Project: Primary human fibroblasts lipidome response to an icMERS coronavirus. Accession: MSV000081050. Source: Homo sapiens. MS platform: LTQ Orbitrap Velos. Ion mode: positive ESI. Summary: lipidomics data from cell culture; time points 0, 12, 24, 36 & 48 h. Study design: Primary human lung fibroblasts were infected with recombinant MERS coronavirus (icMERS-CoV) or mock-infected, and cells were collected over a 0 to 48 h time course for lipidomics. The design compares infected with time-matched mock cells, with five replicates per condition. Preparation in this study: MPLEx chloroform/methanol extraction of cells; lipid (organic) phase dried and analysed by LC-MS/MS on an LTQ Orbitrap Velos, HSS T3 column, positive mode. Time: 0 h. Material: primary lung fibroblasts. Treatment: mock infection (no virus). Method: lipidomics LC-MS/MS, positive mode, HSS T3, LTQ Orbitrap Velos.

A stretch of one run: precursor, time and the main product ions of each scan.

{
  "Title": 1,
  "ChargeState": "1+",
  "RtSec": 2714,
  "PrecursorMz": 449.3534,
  "mz": [83.1050, 85.0273, 99.0189, 100.0507, 141.0337, 142.0635, 143.0702, 148.9997, 150.0389, 151.0529, 289.2317, 290.1504, 291.1558, 307.1722, 308.1961, 309.1810, 391.4252, 431.3820],
  "relInt": [3, 41, 26, 13, 85, 70, 20, 5, 3, 3, 38, 85, 100, 12, 34, 42, 3, 15]
}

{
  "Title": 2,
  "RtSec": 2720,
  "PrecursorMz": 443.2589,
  "mz": [109.1028, 122.1362, 176.1068, 190.8898, 228.2740, 333.8369, 438.3702],
  "relInt": [35, 34, 100, 35, 35, 30, 30]
}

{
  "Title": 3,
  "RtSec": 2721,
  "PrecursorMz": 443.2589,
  "mz": [117.0587, 221.1436, 235.1784, 299.2994, 307.1348, 325.2917, 341.2314, 365.3845, 369.2582, 373.4211, 380.3658, 383.3730, 387.4172, 397.2359, 407.4951, 425.3295, 426.4843, 434.8574],
  "relInt": [11, 11, 22, 9, 8, 26, 9, 12, 20, 11, 11, 18, 14, 12, 10, 100, 39, 11]
}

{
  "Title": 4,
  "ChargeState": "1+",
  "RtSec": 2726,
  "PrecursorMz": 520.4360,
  "mz": [151.1345, 218.2065, 264.2555, 293.2987, 360.2787, 420.4196, 445.5026, 447.5303, 460.4819, 461.3746, 475.3263, 476.7723, 484.5539, 485.3247, 502.0141, 503.4402, 511.5157, 512.3750],
  "relInt": [6, 4, 52, 5, 4, 7, 5, 53, 10, 5, 9, 12, 4, 19, 8, 100, 7, 7]
}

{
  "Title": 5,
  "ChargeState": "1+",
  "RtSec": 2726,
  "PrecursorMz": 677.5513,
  "mz": [124.9998, 184.0735, 185.0771, 186.0778],
  "relInt": [3, 100, 28, 13]
}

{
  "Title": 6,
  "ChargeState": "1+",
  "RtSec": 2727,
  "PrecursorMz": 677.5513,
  "mz": [183.9919, 185.0121, 186.1094, 659.6646],
  "relInt": [100, 31, 17, 20]
}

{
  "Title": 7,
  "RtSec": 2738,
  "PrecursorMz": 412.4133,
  "mz": [94.9890, 123.1361, 167.0808, 209.1869, 233.2599, 263.2482, 269.3273, 270.2229, 301.1848, 319.3299, 338.3807, 352.3685, 354.2610, 359.3866, 377.3776, 393.2083, 394.4179, 395.3618],
  "relInt": [3, 7, 15, 3, 3, 3, 5, 3, 16, 4, 19, 4, 4, 20, 100, 5, 58, 39]
}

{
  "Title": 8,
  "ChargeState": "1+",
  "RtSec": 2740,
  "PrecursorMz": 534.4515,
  "mz": [278.2150, 296.3384, 437.8897, 444.8741, 447.4391, 449.2997, 452.7734, 461.4175, 463.5305, 472.5518, 474.4315, 479.4406, 493.3827, 498.6692, 499.4709, 516.5356, 517.5131, 526.4687],
  "relInt": [6, 6, 6, 5, 16, 11, 6, 6, 7, 7, 12, 23, 5, 5, 8, 100, 35, 8]
}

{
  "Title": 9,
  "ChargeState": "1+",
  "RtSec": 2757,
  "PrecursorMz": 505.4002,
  "mz": [164.0474, 220.0220, 221.1636, 345.3456, 363.4363, 365.2915, 379.3797, 381.7546, 393.4466, 415.8690, 431.5300, 445.4809, 447.4335, 459.5261, 460.4828, 486.9910, 487.6591, 497.3914],
  "relInt": [8, 17, 10, 13, 10, 25, 42, 10, 16, 18, 10, 81, 34, 7, 7, 12, 100, 22]
}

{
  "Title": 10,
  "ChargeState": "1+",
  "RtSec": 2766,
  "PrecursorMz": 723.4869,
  "mz": [183.9621, 313.3183, 364.3988, 480.6767, 485.4288, 537.5501, 538.6050, 539.6922, 541.6809, 599.6907, 625.6340, 639.5129, 648.7181, 664.6316, 665.6035, 704.8645, 705.9167, 706.6532],
  "relInt": [41, 18, 23, 18, 14, 20, 89, 13, 16, 100, 32, 15, 15, 65, 47, 23, 37, 60]
}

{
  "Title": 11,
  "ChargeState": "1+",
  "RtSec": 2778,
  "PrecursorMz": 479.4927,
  "mz": [140.0616, 141.1602, 269.1790, 347.2653, 379.3456, 385.3501, 404.6702, 405.4754, 421.4610, 423.2771, 433.4553, 434.4774, 447.4671, 448.4789, 449.6838, 460.8455, 462.4849, 463.4811],
  "relInt": [100, 6, 3, 3, 2, 3, 4, 13, 3, 10, 8, 14, 3, 4, 3, 5, 22, 3]
}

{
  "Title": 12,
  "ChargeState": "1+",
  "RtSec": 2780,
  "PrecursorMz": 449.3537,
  "mz": [85.1183, 86.0882, 99.0459, 100.0240, 141.0352, 142.0678, 143.0396, 148.9957, 149.9064, 151.0584, 287.9872, 289.1991, 290.2062, 291.1545, 307.1810, 308.1784, 309.2025, 431.4713],
  "relInt": [30, 12, 24, 14, 85, 69, 17, 5, 4, 5, 4, 42, 97, 100, 6, 21, 24, 14]
}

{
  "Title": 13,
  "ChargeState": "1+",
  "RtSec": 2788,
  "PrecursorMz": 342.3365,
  "mz": [282.3158],
  "relInt": [100]
}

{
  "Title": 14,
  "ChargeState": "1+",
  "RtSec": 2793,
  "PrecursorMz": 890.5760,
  "mz": [209.1492, 266.1667, 606.7421, 615.5999, 625.5309, 705.9507, 722.8082, 723.7567, 750.7561, 757.2065, 774.7716, 783.7245, 803.8137, 805.8241, 827.5947, 831.7547, 872.9418, 873.8781],
  "relInt": [22, 15, 16, 18, 20, 19, 44, 24, 16, 16, 21, 20, 100, 61, 52, 60, 16, 16]
}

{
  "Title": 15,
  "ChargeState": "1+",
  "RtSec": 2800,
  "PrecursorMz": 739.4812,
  "mz": [403.2086, 457.4914, 462.3636, 499.4423, 501.4523, 503.4370, 598.3721, 603.7859, 608.7955, 615.7250, 619.5515, 622.7623, 679.7045, 680.5818, 681.5058, 693.6309, 707.8161, 721.7151],
  "relInt": [4, 5, 5, 5, 6, 18, 5, 6, 6, 8, 5, 5, 13, 100, 8, 5, 8, 18]
}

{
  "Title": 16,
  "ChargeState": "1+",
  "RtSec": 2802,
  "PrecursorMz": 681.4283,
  "mz": [569.3932, 591.5054, 625.4651, 647.5803],
  "relInt": [21, 4, 100, 12]
}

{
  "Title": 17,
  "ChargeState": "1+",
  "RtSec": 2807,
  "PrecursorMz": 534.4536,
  "mz": [205.2204, 328.2085, 364.4441, 409.6843, 445.4621, 447.4851, 473.2888, 474.5366, 476.4257, 482.7285, 488.3549, 490.0874, 499.3026, 502.5641, 509.3965, 516.4739, 517.4722, 525.6082],
  "relInt": [5, 6, 6, 5, 6, 11, 7, 7, 8, 5, 12, 7, 9, 7, 5, 100, 65, 20]
}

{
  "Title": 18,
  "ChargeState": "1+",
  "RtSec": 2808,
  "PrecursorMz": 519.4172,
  "mz": [151.1987, 193.2217, 201.1694, 363.3267, 365.4387, 391.3686, 407.3312, 431.4993, 441.4956, 459.4847, 462.4099, 463.4110, 473.5339, 484.3336, 489.0530, 501.5325, 502.4662, 510.5004],
  "relInt": [4, 7, 4, 14, 6, 4, 16, 4, 6, 11, 8, 93, 18, 4, 5, 100, 8, 6]
}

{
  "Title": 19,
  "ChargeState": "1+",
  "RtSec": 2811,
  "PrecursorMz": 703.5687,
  "mz": [184.0470, 185.0312, 186.0338, 645.6245, 685.7230],
  "relInt": [100, 30, 10, 3, 16]
}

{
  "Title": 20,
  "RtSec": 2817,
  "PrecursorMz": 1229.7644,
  "mz": [282.7768, 530.2397, 617.7838, 620.0793, 635.3890, 845.1169, 859.5777, 881.8002, 938.7590, 952.8455, 973.0502, 1004.7690, 1067.3761, 1144.7375, 1169.8560, 1193.9117, 1211.3561, 1221.2118],
  "relInt": [10, 15, 9, 19, 6, 19, 6, 7, 100, 12, 13, 20, 5, 15, 28, 10, 11, 20]
}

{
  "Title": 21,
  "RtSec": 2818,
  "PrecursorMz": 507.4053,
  "mz": [251.2725, 253.2032, 271.1356, 321.3950, 405.3997, 431.8661, 433.6527, 447.3308, 461.5613, 462.4337, 490.5863],
  "relInt": [2, 6, 4, 3, 3, 2, 2, 5, 19, 100, 10]
}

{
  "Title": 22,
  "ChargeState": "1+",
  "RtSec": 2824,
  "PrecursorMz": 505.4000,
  "mz": [123.0975, 209.2119, 222.1477, 253.3127, 393.7062, 431.4556, 447.4592, 449.5203, 459.5077, 472.6672, 475.5530, 487.4882, 488.5424, 489.5103, 491.2747, 493.7652, 496.8976, 497.5763],
  "relInt": [12, 6, 5, 8, 10, 10, 15, 6, 18, 10, 9, 100, 18, 10, 9, 12, 14, 10]
}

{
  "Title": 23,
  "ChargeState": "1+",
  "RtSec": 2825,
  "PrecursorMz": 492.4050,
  "mz": [149.0236, 150.1835, 224.2378, 236.2375, 264.2684, 270.2429, 282.2785, 357.9471, 414.7485, 417.5039, 435.7293, 458.9801, 492.4070],
  "relInt": [46, 4, 5, 44, 100, 17, 19, 4, 5, 5, 4, 4, 8]
}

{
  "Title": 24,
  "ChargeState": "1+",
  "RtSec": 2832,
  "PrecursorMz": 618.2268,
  "mz": [193.0825, 279.2594, 443.5075, 501.5513, 540.1063, 556.9966, 557.6650, 558.5800, 559.5989, 560.5820, 561.6581, 562.6212, 573.7156, 582.5918, 583.5073, 599.7322, 600.6846, 601.6152],
  "relInt": [8, 9, 12, 8, 8, 24, 9, 13, 12, 13, 8, 14, 18, 17, 7, 100, 85, 12]
}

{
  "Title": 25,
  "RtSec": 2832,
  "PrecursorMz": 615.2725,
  "mz": [239.2408, 240.2083, 340.3676, 341.1968, 342.1615, 596.8302, 598.2594, 606.4608],
  "relInt": [30, 7, 5, 3, 14, 8, 100, 2]
}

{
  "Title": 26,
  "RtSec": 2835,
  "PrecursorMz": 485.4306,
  "mz": [149.0107, 205.1443, 255.2047, 269.2549, 290.1999, 301.3208, 344.2426, 369.0895, 372.4060, 425.3880, 427.4907, 429.2377, 439.4783, 450.4224, 466.7735, 467.4149, 468.4160, 477.9506],
  "relInt": [9, 13, 9, 8, 7, 9, 17, 7, 8, 15, 23, 43, 9, 14, 29, 100, 44, 10]
}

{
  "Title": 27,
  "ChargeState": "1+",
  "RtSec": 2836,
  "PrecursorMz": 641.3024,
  "mz": [283.2486, 309.3444, 353.4153, 354.3276, 355.4022, 371.4438, 425.6674, 441.2188, 495.6968, 517.5495, 539.1349, 578.6120, 581.5246, 583.5472, 585.6350, 596.5760, 623.6082, 624.6566],
  "relInt": [48, 17, 62, 23, 57, 30, 20, 27, 18, 100, 17, 16, 24, 22, 54, 27, 97, 65]
}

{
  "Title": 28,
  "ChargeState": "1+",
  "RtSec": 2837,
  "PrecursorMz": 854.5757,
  "mz": [184.0301, 407.4172, 477.5836, 496.4308, 548.5814, 669.6400, 723.7616, 756.7446, 767.6362, 768.6663, 769.6721, 791.9200, 794.7451, 795.7363, 819.1838, 820.8835, 836.5779, 837.7446],
  "relInt": [11, 2, 3, 3, 3, 5, 3, 2, 100, 14, 5, 3, 4, 14, 2, 3, 12, 4]
}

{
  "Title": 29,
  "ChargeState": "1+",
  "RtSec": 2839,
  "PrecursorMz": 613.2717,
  "mz": [221.1813, 239.1886, 340.0204, 594.4471, 596.1938],
  "relInt": [3, 52, 26, 4, 100]
}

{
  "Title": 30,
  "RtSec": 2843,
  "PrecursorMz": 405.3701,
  "mz": [167.0465, 247.0707, 289.2352, 293.2859, 294.2943, 347.3560, 349.4096, 387.4330, 388.2819],
  "relInt": [4, 2, 3, 100, 6, 4, 2, 17, 3]
}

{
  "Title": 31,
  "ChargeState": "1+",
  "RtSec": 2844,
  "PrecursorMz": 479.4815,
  "mz": [109.0692, 111.0700, 123.0432, 125.1109, 137.1133, 139.1812, 140.1122, 151.0608, 153.0825, 165.1514, 193.1774, 419.3500, 421.3877, 433.5245, 434.3802, 447.5384, 461.5232, 462.4428],
  "relInt": [15, 21, 26, 17, 12, 12, 31, 37, 9, 22, 33, 15, 12, 14, 39, 15, 100, 20]
}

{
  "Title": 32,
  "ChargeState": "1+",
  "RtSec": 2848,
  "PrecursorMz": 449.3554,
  "mz": [85.0535, 99.1080, 141.1071, 142.0887, 143.1508, 148.9756, 149.9490, 151.0439, 289.0861, 290.2058, 291.1837, 307.3791, 308.3162, 309.3290, 389.4266, 430.1913, 431.4946, 432.4815],
  "relInt": [22, 19, 64, 52, 12, 13, 11, 6, 43, 92, 100, 4, 15, 20, 4, 18, 34, 5]
}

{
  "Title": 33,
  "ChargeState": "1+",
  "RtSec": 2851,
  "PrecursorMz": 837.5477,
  "mz": [96.9094, 127.9808, 146.9824, 175.1046, 184.0736, 208.0005, 255.9667, 288.0373, 332.8661, 337.7242, 490.9578, 546.2150, 571.3016, 617.5307, 652.5497, 654.6164, 716.4637, 778.6089],
  "relInt": [4, 3, 15, 4, 50, 5, 4, 4, 4, 5, 4, 4, 4, 4, 9, 100, 4, 34]
}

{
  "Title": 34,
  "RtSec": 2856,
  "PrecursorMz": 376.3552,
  "mz": [97.0934, 109.0270, 118.0727, 138.0814, 174.0943, 196.1644, 207.2521, 250.3139, 264.1968, 293.2099, 305.2520, 306.2700, 316.2287, 320.3067, 333.2982, 340.3617, 346.2043, 358.2666],
  "relInt": [7, 10, 11, 7, 7, 9, 10, 9, 14, 30, 7, 11, 20, 14, 7, 13, 11, 100]
}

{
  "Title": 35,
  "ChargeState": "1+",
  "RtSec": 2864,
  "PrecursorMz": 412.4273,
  "mz": [123.1167, 171.0051, 189.0159, 301.1410, 326.3373, 338.3753, 394.4016],
  "relInt": [2, 10, 24, 100, 2, 2, 4]
}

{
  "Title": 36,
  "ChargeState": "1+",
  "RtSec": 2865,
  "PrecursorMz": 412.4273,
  "mz": [123.1439, 138.0157, 170.9697, 298.2854, 301.2649, 309.0583, 309.6686, 311.2000, 312.3207, 324.3716, 326.3680, 338.6802, 339.6683, 364.2377, 367.4134, 369.2298, 394.4315, 403.4359],
  "relInt": [8, 3, 4, 5, 52, 7, 3, 8, 3, 7, 8, 17, 6, 4, 7, 5, 100, 4]
}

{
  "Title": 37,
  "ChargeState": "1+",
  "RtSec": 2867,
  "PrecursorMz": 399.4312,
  "mz": [129.1123, 177.1653, 199.0955, 249.3067, 255.2561, 269.2565, 273.2666, 299.2001, 325.3962, 329.3766, 339.2412, 353.4152, 381.4529, 382.4363, 391.0960],
  "relInt": [9, 3, 19, 3, 24, 2, 8, 100, 4, 2, 3, 9, 18, 9, 3]
}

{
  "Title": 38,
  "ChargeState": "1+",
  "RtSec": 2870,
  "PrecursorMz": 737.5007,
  "mz": [184.0138, 311.1188, 428.3009, 541.4519, 545.7317, 552.6537, 587.3261, 596.5767, 597.3726, 639.6908, 661.7338, 663.5361, 677.7371, 678.5083, 679.6189, 719.5945, 720.7316, 724.7268],
  "relInt": [17, 7, 6, 7, 8, 17, 7, 100, 7, 37, 8, 8, 13, 8, 45, 30, 18, 6]
}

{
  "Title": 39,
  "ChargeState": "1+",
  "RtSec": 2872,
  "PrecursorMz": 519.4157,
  "mz": [191.2087, 265.1944, 293.2500, 299.2015, 325.2882, 393.3849, 403.3918, 431.4080, 435.5243, 459.3740, 461.4790, 463.5133, 477.2858, 483.5750, 487.4616, 501.6532, 502.5378, 511.0717],
  "relInt": [5, 4, 6, 3, 5, 11, 3, 3, 3, 7, 15, 11, 3, 6, 4, 100, 8, 10]
}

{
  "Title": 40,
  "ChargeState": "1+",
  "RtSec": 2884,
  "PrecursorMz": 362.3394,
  "mz": [111.8708, 145.0649, 188.2114, 196.0419, 225.1030, 245.8806, 309.2581, 344.2968, 344.3225, 351.7198, 362.3398],
  "relInt": [3, 3, 3, 3, 3, 3, 3, 3, 4, 3, 100]
}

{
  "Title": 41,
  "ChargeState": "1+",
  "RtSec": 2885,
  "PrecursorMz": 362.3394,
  "mz": [93.0984, 109.0184, 116.8506, 137.0031, 138.1843, 150.1750, 195.0752, 205.2170, 230.2755, 231.2261, 232.2070, 250.0391, 302.2870, 303.7947, 307.1259, 327.1848, 344.3733, 348.9887],
  "relInt": [8, 8, 17, 23, 16, 10, 16, 11, 16, 29, 11, 34, 47, 15, 91, 17, 100, 11]
}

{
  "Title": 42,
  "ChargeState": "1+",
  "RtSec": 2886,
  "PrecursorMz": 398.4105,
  "mz": [136.9229, 153.9842, 182.9409, 187.1433, 297.9779, 304.2832, 309.2715, 329.0423, 331.0425, 334.3538, 368.3860, 370.4030, 380.3860, 385.7615],
  "relInt": [27, 26, 29, 29, 31, 30, 32, 29, 27, 32, 100, 93, 60, 33]
}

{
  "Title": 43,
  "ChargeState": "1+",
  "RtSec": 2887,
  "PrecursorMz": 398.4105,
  "mz": [128.0203, 181.1172, 199.1025, 216.1239, 236.2696, 271.2631, 282.0508, 299.2780, 325.3649, 329.3825, 334.4015, 337.1726, 338.2978, 366.7672, 368.4181, 380.4264, 381.4074, 389.3438],
  "relInt": [6, 6, 6, 11, 8, 6, 7, 100, 6, 7, 10, 10, 14, 7, 21, 93, 37, 8]
}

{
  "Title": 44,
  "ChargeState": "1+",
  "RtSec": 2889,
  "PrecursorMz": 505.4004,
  "mz": [235.1149, 243.1611, 327.2954, 392.3074, 417.5117, 421.9594, 432.4507, 445.4088, 448.3624, 449.3704, 459.6801, 461.5146, 469.5457, 471.3479, 487.5420, 488.5151, 496.8298, 497.5172],
  "relInt": [3, 3, 5, 4, 6, 5, 6, 29, 26, 78, 14, 4, 10, 4, 100, 19, 17, 6]
}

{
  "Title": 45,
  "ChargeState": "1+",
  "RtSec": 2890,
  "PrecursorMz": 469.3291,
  "mz": [171.1019, 185.1386, 259.1838, 329.2483, 337.3282, 357.4044, 384.0026, 385.3764, 393.4149, 408.4441, 409.4051, 410.3420, 413.3396, 422.4943, 450.5489, 451.4820, 452.4845, 461.0451],
  "relInt": [5, 4, 5, 100, 4, 6, 4, 4, 4, 9, 9, 6, 4, 5, 39, 56, 73, 8]
}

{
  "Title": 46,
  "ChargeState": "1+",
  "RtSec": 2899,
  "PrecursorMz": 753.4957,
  "mz": [184.0488, 227.2144, 345.2578, 361.0595, 392.3881, 517.3984, 601.9166, 629.7119, 652.5099, 674.0703, 677.7844, 690.6099, 692.7540, 693.6545, 694.6746, 695.7165, 718.5430, 735.4620],
  "relInt": [100, 23, 20, 18, 23, 17, 18, 32, 16, 17, 43, 28, 15, 66, 65, 44, 18, 30]
}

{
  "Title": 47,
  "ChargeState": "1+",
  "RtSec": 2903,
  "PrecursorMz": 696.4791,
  "mz": [640.4776, 648.5228, 679.5150],
  "relInt": [13, 11, 100]
}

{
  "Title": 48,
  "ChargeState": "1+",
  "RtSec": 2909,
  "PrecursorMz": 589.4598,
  "mz": [247.2102, 294.1156, 325.4056, 327.2904, 339.3614, 341.3755, 356.4311, 485.4742, 497.8353, 515.7065, 516.4368, 529.5203, 531.5223, 553.4330, 570.7660, 571.6281, 572.7391, 580.6817],
  "relInt": [6, 7, 8, 23, 10, 9, 6, 10, 9, 9, 8, 21, 85, 13, 20, 100, 14, 6]
}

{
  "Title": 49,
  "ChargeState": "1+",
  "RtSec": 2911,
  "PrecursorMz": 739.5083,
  "mz": [184.0428, 185.0817, 475.4178, 503.3894, 547.5192, 552.4826, 556.7073, 598.6277, 623.4749, 641.5159, 647.6415, 679.5501, 680.5374, 681.6240, 695.6362, 721.0375, 721.8365, 722.6096],
  "relInt": [79, 10, 13, 8, 8, 13, 15, 24, 8, 23, 8, 54, 100, 31, 9, 9, 24, 12]
}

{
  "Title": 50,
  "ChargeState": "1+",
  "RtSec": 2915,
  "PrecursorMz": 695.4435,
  "mz": [137.0969, 179.1439, 184.0734, 193.1579, 221.1538, 307.1096, 363.1717, 419.2331, 453.1802, 479.2344, 499.2647, 509.2456, 527.2621, 535.2971, 555.3199, 565.3134, 591.3607, 647.4217],
  "relInt": [7, 9, 11, 10, 55, 16, 100, 28, 8, 26, 10, 21, 10, 89, 10, 7, 68, 27]
}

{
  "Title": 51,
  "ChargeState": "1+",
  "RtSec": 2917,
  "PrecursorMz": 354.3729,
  "mz": [88.1141, 103.0768, 175.0630, 216.2509, 218.2625, 224.1718, 234.2639, 262.2548, 267.0529, 271.1680, 276.2032, 285.0597, 294.2705, 297.3354, 308.3625, 321.1650, 336.3997, 337.3938],
  "relInt": [7, 58, 40, 10, 9, 7, 7, 8, 6, 7, 11, 13, 24, 10, 15, 7, 100, 47]
}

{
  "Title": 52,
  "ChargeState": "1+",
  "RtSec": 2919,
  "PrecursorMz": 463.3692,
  "mz": [85.0896, 99.1110, 100.0161, 141.0701, 142.0470, 155.0894, 156.1063, 289.0764, 290.1574, 291.1318, 303.1118, 304.1866, 305.1686, 308.2029, 309.1927, 351.0967, 445.4511, 446.2050],
  "relInt": [44, 41, 20, 70, 67, 67, 47, 36, 95, 81, 37, 74, 76, 29, 39, 61, 100, 46]
}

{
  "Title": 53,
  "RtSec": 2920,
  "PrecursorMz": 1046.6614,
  "mz": [884.8121, 885.8029],
  "relInt": [100, 29]
}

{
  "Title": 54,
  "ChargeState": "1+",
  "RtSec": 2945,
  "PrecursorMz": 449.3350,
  "mz": [86.1188, 99.1329, 100.1372, 123.1580, 141.1303, 142.1534, 143.1872, 148.9888, 289.1562, 290.1704, 291.2760, 307.2490, 308.2834, 309.3206, 341.2178, 389.4432, 391.2502, 431.4659],
  "relInt": [15, 21, 17, 6, 73, 51, 7, 6, 31, 94, 77, 7, 24, 29, 5, 6, 5, 100]
}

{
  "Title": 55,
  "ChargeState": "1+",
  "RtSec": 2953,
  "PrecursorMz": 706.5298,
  "mz": [183.9995, 185.0144, 186.0181, 688.6664],
  "relInt": [100, 26, 11, 3]
}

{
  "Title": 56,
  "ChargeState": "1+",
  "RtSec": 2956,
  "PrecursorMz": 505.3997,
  "mz": [163.0404, 235.2256, 297.1553, 357.4433, 359.4275, 416.0019, 445.5022, 447.4745, 449.7061, 461.4653, 462.4695, 474.5331, 486.5367, 487.5343, 488.5647, 489.2981, 496.9867, 497.6658],
  "relInt": [3, 4, 3, 3, 3, 3, 11, 12, 5, 4, 3, 3, 3, 100, 19, 9, 10, 6]
}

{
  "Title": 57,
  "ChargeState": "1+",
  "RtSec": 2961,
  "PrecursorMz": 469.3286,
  "mz": [156.0877, 191.2119, 283.3557, 314.3042, 329.1666, 330.2590, 381.4662, 403.4727, 409.4385, 410.4701, 411.3929, 424.5098, 434.3554, 450.4916, 451.4785, 452.4763, 460.8507, 461.4769],
  "relInt": [3, 4, 7, 3, 62, 3, 4, 5, 13, 6, 5, 3, 4, 21, 67, 100, 4, 5]
}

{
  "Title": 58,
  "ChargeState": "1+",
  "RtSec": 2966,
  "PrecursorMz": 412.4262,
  "mz": [111.1103, 137.0857, 297.2155, 301.2198, 309.3363, 311.3078, 352.3954, 353.3819, 356.3055, 376.4419, 377.4058, 385.4153, 394.4288, 403.1878, 404.1559],
  "relInt": [3, 3, 2, 32, 4, 3, 10, 2, 2, 2, 3, 3, 100, 3, 7]
}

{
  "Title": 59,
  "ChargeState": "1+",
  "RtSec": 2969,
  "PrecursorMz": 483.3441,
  "mz": [216.0984, 233.1841, 239.2215, 267.2479, 271.0998, 329.2902, 343.2143, 422.0211, 423.3598, 425.3054, 437.4165, 442.3417, 447.4480, 451.5408, 464.5327, 465.4536, 466.4482, 475.0318],
  "relInt": [100, 3, 5, 10, 3, 8, 11, 3, 5, 11, 3, 4, 3, 3, 15, 33, 38, 6]
}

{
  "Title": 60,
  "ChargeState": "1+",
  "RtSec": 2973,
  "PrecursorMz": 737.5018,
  "mz": [184.0734, 185.0765, 299.1423, 317.1551, 327.1741, 345.1833, 473.1695, 552.5034, 605.3780, 639.4405, 661.4404],
  "relInt": [28, 3, 4, 2, 14, 4, 3, 5, 7, 100, 7]
}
